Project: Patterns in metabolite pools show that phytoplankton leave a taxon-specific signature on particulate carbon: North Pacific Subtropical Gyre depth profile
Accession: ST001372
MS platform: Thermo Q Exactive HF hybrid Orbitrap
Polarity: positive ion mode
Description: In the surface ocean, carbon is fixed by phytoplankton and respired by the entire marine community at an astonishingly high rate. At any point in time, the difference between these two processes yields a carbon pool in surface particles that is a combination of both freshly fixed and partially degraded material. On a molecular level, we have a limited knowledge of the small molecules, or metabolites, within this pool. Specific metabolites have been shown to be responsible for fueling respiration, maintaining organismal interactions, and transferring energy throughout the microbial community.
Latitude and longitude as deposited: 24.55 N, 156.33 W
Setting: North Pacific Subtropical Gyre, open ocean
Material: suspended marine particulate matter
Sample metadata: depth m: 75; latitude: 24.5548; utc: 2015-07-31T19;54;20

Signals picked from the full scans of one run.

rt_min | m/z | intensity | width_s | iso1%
7.04 | 192.138 | 1.4e5 | 3 | -
7.04 | 338.091 | 1.2e5 | 4 | -
7.04 | 195.138 | 6.7e4 | 4 | -
7.04 | 373.128 | 6.0e4 | 4 | -
7.04 | 243.196 | 5.7e4 | 14 | -
7.04 | 225.185 | 4.4e4 | 24 | -
7.04 | 213.149 | 1.2e5 | 3 | -
7.04 | 258.207 | 7.6e4 | 3 | -
7.04 | 397.147 | 4.9e4 | 3 | -
7.04 | 235.130 | 3.9e4 | 3 | -
7.05 | 392.192 | 6.3e4 | 2 | -
7.05 | 188.564 | 1.8e5 | 3 | -
7.06 | 131.035 | 5.5e4 | 4 | -
7.07 | 111.021 | 3.6e5 | 9 | -
7.07 | 261.110 | 2.4e5 | 3 | 16
7.07 | 245.136 | 1.5e5 | 3 | 17
7.07 | 284.186 | 5.5e4 | 3 | -
7.08 | 239.128 | 2.2e5 | 3 | 15
7.08 | 163.075 | 1.3e5 | 3 | -
7.08 | 200.201 | 4.6e4 | 3 | -
7.09 | 456.275 | 1.9e5 | 3 | 31
7.09 | 332.153 | 5.1e4 | 2 | -
7.11 | 195.123 | 1.8e5 | 10 | -
7.11 | 141.047 | 1.7e5 | 3 | -
7.11 | 136.062 | 4.3e5 | 4 | -
7.12 | 131.035 | 5.8e4 | 4 | -
7.13 | 225.055 | 4.3e4 | 2 | -
7.14 | 111.021 | 3.8e5 | 18 | -
7.14 | 223.138 | 1.6e5 | 3 | 15
7.14 | 216.096 | 6.4e4 | 20 | -
7.14 | 148.106 | 1.4e5 | 3 | -
7.14 | 268.196 | 4.0e4 | 2 | -
7.15 | 219.196 | 1.1e5 | 2 | -
7.17 | 156.991 | 1.8e5 | 2 | -
7.17 | 131.035 | 5.4e4 | 5 | -
7.19 | 196.170 | 3.1e5 | 4 | 12
7.19 | 195.123 | 1.6e5 | 2 | -
7.19 | 201.149 | 4.6e4 | 4 | -
7.20 | 156.991 | 1.7e5 | 2 | -
7.20 | 453.344 | 5.4e4 | 2 | 54
7.22 | 412.291 | 7.1e4 | 10 | 24
7.22 | 252.157 | 6.8e4 | 2 | -
7.22 | 184.170 | 4.5e4 | 3 | -
7.23 | 230.175 | 5.7e5 | 3 | 12
7.23 | 212.165 | 4.0e5 | 3 | 14
7.23 | 195.123 | 1.9e5 | 10 | -
7.23 | 141.047 | 1.7e5 | 1 | -
7.23 | 127.039 | 1.6e5 | 2 | -
7.23 | 275.233 | 1.3e5 | 3 | 15
7.23 | 231.116 | 1.0e5 | 2 | -
7.23 | 213.018 | 5.0e4 | 3 | -
7.23 | 337.144 | 4.2e4 | 2 | -
7.24 | 189.589 | 6.8e4 | 2 | -
7.24 | 209.060 | 4.3e4 | 3 | -
7.24 | 217.144 | 4.1e4 | 3 | -
7.24 | 156.991 | 1.8e5 | 3 | -
7.25 | 158.154 | 6.7e5 | 4 | 8
7.26 | 131.035 | 6.0e4 | 3 | -
7.27 | 135.097 | 6.9e4 | 3 | -
7.28 | 287.141 | 5.3e4 | 3 | -
7.30 | 111.537 | 3.9e4 | 8 | -
7.31 | 156.991 | 1.7e5 | 5 | -
7.31 | 131.035 | 6.2e4 | 8 | -
7.31 | 214.943 | 4.4e4 | 244 | -
7.32 | 141.047 | 1.9e5 | 2 | -
7.32 | 215.164 | 7.7e4 | 3 | -
7.33 | 421.222 | 7.7e4 | 3 | 21
7.33 | 342.264 | 1.7e5 | 3 | 21
7.34 | 103.032 | 7.9e4 | 276 | -
7.38 | 141.047 | 1.4e5 | 2 | -
7.38 | 127.039 | 1.4e5 | 2 | -
7.38 | 223.064 | 5.3e4 | 6 | -
7.39 | 216.196 | 1.7e5 | 3 | 13
7.40 | 328.105 | 5.0e4 | 3 | -
7.42 | 131.035 | 5.9e4 | 2 | -
7.42 | 185.154 | 4.2e4 | 4 | -
7.43 | 500.380 | 7.4e4 | 5 | -
7.44 | 227.201 | 5.5e4 | 4 | -
7.45 | 156.991 | 1.8e5 | 14 | -
7.46 | 102.533 | 1.3e5 | 397 | -
7.48 | 316.227 | 5.8e4 | 3 | -
7.49 | 141.047 | 9.5e4 | 3 | -
7.49 | 223.097 | 4.2e4 | 4 | -
7.49 | 201.131 | 1.0e5 | 8 | -
7.51 | 220.079 | 3.8e5 | 5 | 17
7.51 | 199.566 | 2.0e5 | 4 | 13
7.51 | 207.552 | 1.2e5 | 6 | -
7.51 | 300.106 | 4.0e4 | 4 | -
7.52 | 260.113 | 9.1e4 | 4 | -
7.52 | 228.065 | 5.5e4 | 5 | -
7.52 | 414.096 | 4.0e4 | 5 | -
7.52 | 286.157 | 9.9e4 | 3 | -
7.54 | 201.185 | 9.2e4 | 4 | -
7.54 | 188.564 | 1.5e5 | 14 | -
7.55 | 136.062 | 7.1e5 | 2 | -
7.55 | 127.039 | 5.6e5 | 1 | -
7.55 | 141.047 | 2.5e5 | 1 | -
7.55 | 111.044 | 1.2e5 | 1 | -
7.55 | 129.055 | 1.1e5 | 1 | -
7.55 | 126.055 | 1.1e5 | 1 | -
7.55 | 96.045 | 8.5e4 | 1 | -
7.55 | 99.045 | 8.0e4 | 1 | -
7.55 | 110.060 | 7.0e4 | 1 | -
7.55 | 158.154 | 2.4e5 | 5 | 10
7.55 | 131.035 | 6.0e4 | 3 | -
7.58 | 145.035 | 2.6e5 | 451 | -
7.59 | 246.243 | 4.1e4 | 20 | -
7.60 | 198.011 | 2.1e5 | 417 | 7
7.60 | 551.271 | 5.6e5 | 2 | 22
7.60 | 596.328 | 1.8e5 | 3 | 36
7.60 | 295.112 | 7.8e4 | 3 | 29
7.60 | 303.098 | 3.9e4 | 2 | -
7.61 | 131.035 | 7.5e4 | 4 | -
7.61 | 216.096 | 5.9e4 | 15 | -
7.62 | 127.039 | 4.3e5 | 1 | -
7.62 | 95.050 | 3.4e5 | 7 | -
7.62 | 141.047 | 2.8e5 | 1 | -
7.62 | 195.123 | 1.9e5 | 16 | -
7.62 | 188.563 | 1.9e5 | 2 | -
7.62 | 231.116 | 1.3e5 | 1 | -
7.62 | 126.055 | 1.0e5 | 3 | -
7.62 | 110.060 | 8.5e4 | 1 | -
7.62 | 216.096 | 7.9e4 | 7 | -
7.62 | 111.044 | 7.7e4 | 1 | -
7.62 | 99.045 | 7.3e4 | 1 | -
7.62 | 189.185 | 7.1e4 | 3 | -
7.63 | 111.021 | 3.6e5 | 385 | -
7.65 | 156.991 | 1.7e5 | 8 | -
7.66 | 95.050 | 4.9e5 | 13 | -
7.66 | 214.180 | 9.6e4 | 7 | 19
7.69 | 195.994 | 1.4e5 | 589 | -
7.69 | 195.123 | 2.0e5 | 10 | -
7.69 | 417.227 | 1.4e5 | 2 | 29
7.69 | 131.035 | 7.0e4 | 5 | -
7.69 | 197.154 | 4.6e4 | 11 | -
7.72 | 156.991 | 1.8e5 | 3 | -
7.72 | 227.201 | 1.4e5 | 3 | 15
7.74 | 131.035 | 7.2e4 | 2 | -
7.74 | 316.227 | 6.9e4 | 2 | -
7.75 | 293.999 | 1.2e5 | 6 | -
7.75 | 282.076 | 5.6e4 | 4 | 26
7.75 | 209.573 | 4.8e4 | 6 | -
7.75 | 175.535 | 4.4e4 | 4 | -
7.75 | 274.090 | 3.2e5 | 4 | 29
7.75 | 319.054 | 2.1e5 | 5 | 13
7.75 | 278.027 | 1.9e5 | 7 | 11
7.75 | 180.073 | 1.7e5 | 5 | -
7.75 | 167.548 | 1.5e5 | 5 | 14
7.75 | 189.060 | 1.2e5 | 4 | -
7.75 | 195.550 | 1.1e5 | 6 | -
7.75 | 339.069 | 9.3e4 | 6 | -
7.75 | 382.244 | 9.0e4 | 12 | 17
7.75 | 216.096 | 6.7e4 | 10 | -
7.75 | 370.067 | 6.7e4 | 5 | -
7.75 | 197.046 | 4.5e4 | 5 | -
7.75 | 450.249 | 4.4e4 | 3 | -
7.75 | 190.058 | 4.0e4 | 6 | -
7.76 | 195.050 | 6.3e4 | 5 | -
7.77 | 289.143 | 7.2e4 | 3 | -
7.78 | 156.991 | 1.5e5 | 4 | -
7.80 | 167.143 | 4.0e4 | 3 | -
7.81 | 127.039 | 4.0e5 | 1 | -
7.81 | 195.123 | 2.1e5 | 3 | -
7.81 | 126.055 | 8.7e4 | 1 | -
7.81 | 99.045 | 7.0e4 | 1 | -
7.81 | 111.044 | 7.0e4 | 1 | -
7.81 | 129.055 | 6.6e4 | 2 | -
7.81 | 110.060 | 5.6e4 | 1 | -
7.81 | 185.154 | 4.9e4 | 3 | -
7.81 | 136.062 | 7.0e5 | 1 | -
7.81 | 141.047 | 2.1e5 | 1 | -
7.81 | 231.116 | 1.6e5 | 1 | -
7.81 | 304.176 | 8.4e4 | 4 | -
7.82 | 131.035 | 5.9e4 | 4 | -
7.82 | 309.131 | 1.3e5 | 3 | 16
7.82 | 332.207 | 4.7e4 | 3 | -
7.84 | 141.047 | 4.9e5 | 1 | -
7.84 | 126.055 | 1.8e5 | 1 | -
7.84 | 113.060 | 1.7e5 | 4 | -
7.84 | 111.044 | 1.7e5 | 1 | -
7.84 | 96.045 | 1.5e5 | 1 | -
7.84 | 110.060 | 1.4e5 | 1 | -
7.84 | 124.040 | 9.5e4 | 1 | -
7.84 | 99.045 | 8.1e4 | 1 | -
7.84 | 98.061 | 7.7e4 | 1 | -
7.84 | 128.071 | 7.5e4 | 1 | -
7.84 | 112.076 | 7.3e4 | 1 | -
7.84 | 186.076 | 5.5e4 | 1 | -
7.84 | 113.024 | 4.8e4 | 1 | -
7.84 | 183.139 | 4.7e4 | 3 | -
7.84 | 268.064 | 4.4e4 | 19 | -
7.84 | 276.015 | 4.0e4 | 12 | -
7.85 | 225.055 | 8.5e4 | 3 | -
7.86 | 156.991 | 1.7e5 | 4 | -
7.86 | 201.185 | 7.5e4 | 4 | -
7.87 | 131.035 | 6.2e4 | 3 | -
7.88 | 95.050 | 4.1e5 | 2 | -
7.88 | 195.123 | 1.5e5 | 7 | -
7.88 | 213.018 | 8.6e4 | 3 | -
7.88 | 183.140 | 4.2e4 | 6 | -
